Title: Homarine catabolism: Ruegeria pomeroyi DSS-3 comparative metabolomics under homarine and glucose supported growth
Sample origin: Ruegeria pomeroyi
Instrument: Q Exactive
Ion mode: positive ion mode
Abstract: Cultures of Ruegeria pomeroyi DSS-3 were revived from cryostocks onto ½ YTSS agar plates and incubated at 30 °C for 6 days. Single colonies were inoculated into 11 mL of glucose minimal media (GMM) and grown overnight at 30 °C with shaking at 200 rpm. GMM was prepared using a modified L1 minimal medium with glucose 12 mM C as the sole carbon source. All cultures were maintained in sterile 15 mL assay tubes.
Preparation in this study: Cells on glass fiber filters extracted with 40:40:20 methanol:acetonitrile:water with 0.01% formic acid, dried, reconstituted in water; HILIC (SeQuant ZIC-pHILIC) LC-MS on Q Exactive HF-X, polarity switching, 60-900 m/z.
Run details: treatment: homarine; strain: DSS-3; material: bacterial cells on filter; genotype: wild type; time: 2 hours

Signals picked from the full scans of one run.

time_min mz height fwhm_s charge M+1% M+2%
10.52 122.0716 2.4e5 4 - - -
10.52 91.0508 2.2e5 4 - - -
10.52 95.0609 2.1e5 6 - - -
10.52 127.0868 2.0e5 4 - - -
10.52 88.0512 2.0e5 4 - - -
10.52 146.0925 2.0e5 4 - - -
10.52 153.0904 2.0e5 4 - - -
10.57 130.0473 7.0e5 11 1 2 4
10.60 118.0655 3.8e5 9 - - -
10.68 128.9537 2.8e5 35 - - -
10.82 129.0661 2.0e6 12 1 6 -
10.83 118.0655 3.8e5 14 - - -
10.91 114.0917 2.2e5 21 1 9 -
10.93 169.1275 3.5e5 46 - - -
10.93 138.0884 2.6e5 46 - - -
10.98 181.1274 2.6e5 44 - - -
11.01 290.1348 1.2e6 13 1 13 2
11.03 312.1167 2.2e5 12 1 11 -
11.11 90.0556 5.4e5 11 1 4 -
11.13 93.0744 4.5e6 11 1 4 -
11.13 83.0610 2.0e6 9 - - -
11.19 118.0655 4.5e5 66 - - -
11.22 315.1151 2.0e5 9 1 15 19
11.23 147.0764 6.8e7 12 1 6 1
11.23 84.0450 7.9e6 12 1 5 -
11.23 169.0585 6.0e6 13 1 5 -
11.23 101.0714 8.1e5 14 1 6 -
11.23 191.0404 6.4e5 15 1 5 -
11.23 151.0478 6.3e5 13 1 8 -
11.23 315.1274 3.6e5 8 1 13 -
11.25 130.0500 3.8e7 12 1 6 1
11.25 171.0765 3.2e6 12 1 8 -
11.25 185.0324 7.3e5 12 1 6 -
11.25 148.0737 4.8e5 13 - - -
11.25 102.0554 2.6e5 13 - - -
11.25 152.0319 2.6e5 12 - - -
11.25 60.0582 2.5e5 18 - - -
11.25 225.0538 2.1e5 14 - - -
11.28 353.0556 1.9e6 16 1 12 -
11.28 375.0376 2.8e5 18 1 14 -
11.36 664.1170 2.4e5 16 1 29 -
11.50 64.0166 2.0e5 29 - - -
11.55 83.0610 2.1e6 7 - - -
11.56 234.0772 3.2e5 33 - - -
11.59 233.1132 2.2e5 9 - - -
11.62 192.0244 7.6e5 23 1 8 -
11.62 339.0650 3.3e5 22 1 25 -
11.62 317.0955 2.6e5 17 - - -
11.65 83.0610 2.3e6 6 - - -
11.68 170.0425 7.9e5 16 1 6 -
11.68 114.0917 2.7e5 62 - - -
11.68 194.0847 2.2e5 16 - - -
11.70 212.0952 3.4e6 15 1 9 -
11.70 144.9823 1.3e6 334 - - -
11.70 85.0290 2.5e5 12 - - -
11.70 80.0502 2.4e5 19 - - -
11.72 148.0604 1.2e8 12 1 6 1
11.72 130.0500 2.5e7 14 1 5 1
11.72 84.0450 1.5e7 13 1 5 -
11.72 102.0554 5.0e6 14 1 5 -
11.72 171.0765 2.4e6 12 1 9 -
11.72 295.1136 5.7e5 12 1 15 -
11.72 226.0378 5.3e5 18 - - -
11.72 149.0576 4.3e5 14 - - -
11.72 464.1361 2.1e5 17 1 33 -
11.72 189.0870 2.0e5 10 - - -
11.73 317.0830 5.9e5 19 - - -
11.73 106.0503 3.5e5 16 - - -
11.73 339.0775 2.5e5 17 - - -
11.73 131.0341 2.4e5 12 - - -
11.76 61.0404 2.7e5 66 - - -
11.78 219.0977 4.1e5 12 - - -
11.78 252.0831 2.3e5 25 - - -
11.80 502.2172 4.9e5 10 1 12 -
11.80 60.0582 3.1e5 25 - - -
11.81 90.0556 2.1e5 11 - - -
11.83 62.0608 9.0e5 234 - - -
11.84 393.1197 9.1e5 11 - - -
11.84 588.2342 2.3e5 10 1 15 -
11.86 377.1458 7.2e6 12 1 1 2
11.86 376.1425 9.9e5 12 - - -
11.88 372.1905 1.6e6 12 - - -
11.88 371.1871 2.2e5 13 - - -
11.91 64.0166 2.3e5 41 - - -
11.96 346.0096 5.3e5 13 1 12 -
12.05 210.0375 4.1e5 12 1 7 -
12.05 188.0555 3.3e5 12 1 8 -
12.07 134.0450 6.2e5 14 1 4 -
12.20 176.1031 2.1e5 12 1 6 -
12.23 276.1192 6.7e5 12 1 11 -
12.30 114.0917 2.2e5 15 - - -
12.37 134.0814 4.6e5 11 - - -
12.37 167.0230 2.0e5 10 - - -
12.47 173.0308 2.7e5 11 - - -
12.52 118.0655 3.5e5 24 - - -
12.68 118.0655 3.7e5 22 - - -
12.70 377.1459 1.3e6 13 - - -
12.70 372.1905 6.4e5 13 - - -
12.73 114.0917 2.4e5 44 - - -
12.96 118.0655 3.4e5 4 - - -
13.19 118.0655 3.3e5 5 - - -
13.32 118.0655 3.3e5 7 - - -
13.39 128.9537 4.1e5 89 - - -
13.39 166.0646 3.3e5 141 - - -
13.47 141.0510 3.0e5 137 - - -
13.53 64.0166 2.4e5 90 - - -
13.55 60.0582 2.0e5 6 - - -
13.58 118.0655 3.6e5 24 - - -
13.60 369.0507 3.6e5 16 1 11 -
13.82 125.0381 2.2e5 189 - - -
14.00 142.9387 2.0e5 10 - - -
14.08 114.0917 2.7e5 104 - - -
14.08 613.1596 2.3e5 12 - - -
14.14 118.0655 3.9e5 25 - - -
14.18 260.0013 3.0e5 20 - - -
14.20 83.0610 3.2e6 207 1 5 -
14.22 133.0279 1.2e7 11 1 0 5
14.22 248.0217 6.8e6 9 1 0 9
14.22 363.0156 2.5e6 8 - - -
14.22 707.9978 1.2e6 8 1 12 32
14.22 365.0109 3.2e5 8 - - -
14.22 575.9771 2.9e5 8 1 4 22
14.22 317.9911 2.3e5 14 1 14 20
14.23 593.0037 2.0e6 8 1 7 24
14.23 478.0099 1.9e6 8 1 6 17
14.23 230.9952 1.7e6 9 - - -
14.23 244.0238 7.0e5 21 - - -
14.23 822.9917 4.6e5 8 1 20 34
14.23 137.9832 3.0e5 16 - - -
14.23 391.9584 3.0e5 12 1 17 29
14.23 465.9260 2.9e5 12 1 18 34
14.23 60.0582 2.6e5 128 - - -
14.23 252.9771 2.5e5 13 - - -
14.23 94.0456 2.1e5 55 - - -
14.25 276.9646 2.0e5 15 - - -
14.26 202.9973 2.5e5 21 1 16 16
14.44 118.0655 3.8e5 14 - - -
14.59 104.0711 6.4e5 256 1 5 -
14.80 118.0655 3.8e5 4 - - -
14.89 114.0917 2.6e5 6 - - -
14.92 62.0608 6.3e5 237 - - -
14.93 147.0997 2.7e5 82 - - -
14.95 118.0655 3.9e5 19 - - -
14.98 114.0917 2.7e5 27 - - -
14.98 124.0414 2.1e5 12 - - -
15.11 149.1094 3.4e5 91 - - -
15.18 148.1059 3.2e6 95 - - -
15.19 165.1326 8.6e5 91 - - -
15.27 118.0655 4.0e5 16 - - -
15.32 74.0972 2.8e6 71 - - -
15.63 118.0655 3.6e5 5 - - -
15.87 94.0456 2.0e5 156 - - -
15.92 114.0917 2.5e5 75 - - -
15.93 118.0655 3.8e5 28 - - -
16.00 64.0166 2.3e5 112 - - -
16.00 60.0582 2.0e5 12 - - -
16.14 128.9537 2.8e5 339 - - -
16.23 118.0655 3.8e5 8 - - -
16.30 60.0582 2.2e5 17 - - -
16.41 118.0655 4.3e5 45 - - -
16.47 92.0375 2.9e5 219 - - -
16.91 94.0657 2.0e6 59 1 7 -
17.07 118.0655 4.0e5 9 - - -
17.17 60.0582 2.6e5 48 - - -
17.24 60.0582 2.7e5 8 - - -
17.26 118.0655 4.0e5 6 - - -
17.42 118.0655 4.3e5 13 - - -
17.58 122.0066 2.1e5 36 - - -
17.62 124.0414 2.5e5 28 - - -
17.69 118.0655 4.2e5 9 - - -
17.73 60.0582 2.7e5 26 - - -
17.80 118.0655 4.2e5 17 - - -
17.80 157.0739 3.3e5 241 - - -
17.89 60.0582 2.5e5 7 - - -
18.02 60.0582 2.5e5 17 - - -
18.07 122.0066 2.1e5 21 - - -
18.22 122.0066 2.0e5 11 - - -
18.35 118.0655 4.3e5 24 - - -
18.46 60.0582 2.5e5 12 - - -
18.51 118.0655 4.5e5 16 - - -
18.53 60.0582 2.6e5 5 - - -
18.67 60.0582 2.6e5 44 1 9 -
18.78 118.0655 4.1e5 4 - - -
18.84 60.0645 8.5e5 749 - - -
18.92 118.0655 4.6e5 21 - - -
19.21 118.0655 4.9e5 10 - - -
19.32 60.0582 2.3e5 17 - - -
19.60 118.0655 5.1e5 20 - - -
19.71 118.0655 4.7e5 13 - - -
19.81 60.0582 2.4e5 8 - - -
19.87 60.0582 2.5e5 9 - - -
19.87 92.0375 2.0e5 61 - - -
20.12 60.0582 2.7e5 9 - - -
20.14 118.0655 6.5e5 30 - - -
20.25 60.0582 2.5e5 5 - - -
20.50 122.0066 2.0e5 75 - - -
20.52 175.1191 2.1e5 30 - - -
20.55 185.1274 4.4e6 30 - - -
20.59 184.1240 2.0e5 30 - - -
20.64 118.0655 5.3e5 7 - - -
20.78 60.0582 2.6e5 5 - - -
20.91 60.0582 2.4e5 9 - - -
20.94 118.0655 4.9e5 18 - - -
21.30 60.0582 2.6e5 17 - - -
21.33 118.0655 5.8e5 23 - - -
21.41 118.0655 5.7e5 5 - - -
21.49 118.0655 5.5e5 11 - - -
21.56 60.0582 2.2e5 5 - - -
21.60 60.0582 2.3e5 5 - - -
21.70 118.0655 5.2e5 7 - - -
21.70 60.0582 2.2e5 4 - - -
21.79 118.0655 5.0e5 5 - - -
21.82 122.0066 2.1e5 69 - - -
21.92 255.0976 2.9e5 39 1 15 -
21.98 60.0582 2.5e5 24 - - -
21.98 123.0555 2.3e5 43 1 8 -
22.03 118.0655 5.1e5 15 - - -
22.12 118.0655 4.7e5 4 - - -
22.23 118.0655 5.0e5 9 - - -
22.26 60.0582 2.4e5 10 - - -
22.34 118.0655 5.0e5 8 - - -
22.34 60.0582 2.3e5 18 - - -
22.36 101.0714 2.0e5 183 - - -
22.56 128.9537 2.5e5 185 - - -
22.74 118.0655 5.1e5 22 - - -
22.75 60.0582 2.3e5 11 - - -
22.83 118.0655 5.0e5 4 - - -
23.02 60.0582 2.4e5 54 - - -
23.16 181.0310 2.1e5 154 - - -
23.25 118.0655 5.7e5 16 - - -
23.28 125.0381 4.5e5 509 - - -
23.28 124.0414 4.1e5 229 - - -
23.28 197.0086 3.3e5 167 - - -
23.28 122.0066 2.6e5 110 - - -
23.31 164.0670 3.9e6 624 1 3 14
23.31 139.0180 1.9e6 499 1 5 -
23.31 180.0445 1.1e6 169 1 7 -
23.33 165.0674 4.1e5 505 - - -
23.36 166.0463 2.1e5 140 - - -
23.39 114.0917 3.6e5 416 - - -
23.55 94.0456 2.2e5 238 - - -
23.58 95.0497 2.5e5 29 - - -
23.69 140.0819 2.2e5 14 - - -
23.72 143.0397 3.1e5 136 1 6 -
23.75 118.0655 6.5e5 30 - - -
23.77 114.0917 4.0e5 25 - - -
23.81 118.0655 6.7e5 6 - - -
23.89 94.0456 2.6e5 28 - - -
24.05 126.1028 4.8e5 10 - - -
24.06 118.0654 7.7e5 16 - - -
24.11 151.0354 2.0e5 132 - - -
24.13 126.1028 6.8e5 7 - - -
24.16 123.0406 3.2e6 574 - - -
24.16 143.0485 2.3e5 80 - - -
24.17 97.0766 3.7e5 23 1 7 -
24.19 140.0819 5.9e5 31 - - -
24.19 116.0022 3.0e5 30 - - -
24.19 142.0518 2.1e5 121 - - -
24.20 113.0713 3.7e5 40 - - -
24.22 74.0972 6.5e5 8 - - -
24.23 166.0646 4.7e5 47 - - -
24.23 143.0486 2.3e5 48 - - -
24.23 161.0503 2.0e5 122 - - -
24.25 141.0510 1.6e6 123 - - -
24.25 88.0763 3.5e5 40 - - -
24.26 118.0655 8.1e5 10 - - -
24.26 94.0456 2.5e5 12 - - -
24.31 97.9919 1.0e6 201 - - -
24.35 88.0763 3.6e5 6 - - -
24.38 114.0917 4.3e5 22 - - -
24.40 76.0400 4.5e5 30 - - -
24.40 116.0023 3.0e5 43 - - -
24.40 114.0666 3.0e5 31 - - -
24.41 124.0872 3.4e5 34 - - -
24.41 100.0874 2.0e5 28 - - -
24.46 118.0655 8.2e5 12 - - -
24.48 100.0249 5.3e5 84 - - -
24.48 88.0763 3.9e5 6 - - -
24.48 122.0716 2.9e5 45 - - -
24.54 99.0558 4.0e5 46 - - -
24.57 87.0923 7.4e5 30 - - -
24.63 157.0286 4.3e5 96 - - -
24.65 182.0776 1.0e6 115 - - -
24.65 159.0616 3.0e5 68 - - -
24.66 122.0716 3.0e5 14 - - -
24.68 74.0972 7.1e5 13 - - -
24.71 117.1026 4.9e5 39 - - -
24.75 97.9919 9.4e5 7 - - -
24.75 118.0353 2.1e5 72 - - -
24.77 111.0921 4.6e5 39 - - -
24.77 97.0766 3.8e5 40 - - -
24.77 112.0873 2.1e5 45 - - -
24.78 117.1026 5.2e5 9 - - -
24.81 87.0559 7.9e5 46 - - -
24.89 113.0713 4.2e5 33 - - -
24.94 125.0381 3.9e5 11 - - -
24.97 74.0608 1.6e7 9 1 3 -
24.97 85.0767 1.0e7 4 1 4 -
24.97 87.0923 9.7e6 3 - - -
24.97 103.0871 7.7e6 4 1 4 -
24.97 119.0818 6.5e6 7 1 4 -
24.97 126.1028 3.5e6 4 1 6 -
24.97 128.1185 2.9e6 4 - - -
24.97 117.1026 2.6e6 4 - - -
24.97 111.0921 2.5e6 4 - - -
24.97 76.0400 1.5e6 5 - - -
24.97 144.1133 7.6e5 3 - - -
24.97 139.0979 4.5e5 16 - - -
24.97 122.0716 4.2e5 16 - - -
24.97 167.1293 3.9e5 4 - - -
24.97 86.0845 3.5e5 22 - - -
24.97 155.0929 3.4e5 4 - - -
24.97 169.1449 2.9e5 3 - - -
24.97 165.1136 2.4e5 4 - - -
24.97 152.1184 2.3e5 6 - - -
24.97 150.1027 2.2e5 4 - - -
24.97 151.0980 2.0e5 23 - - -
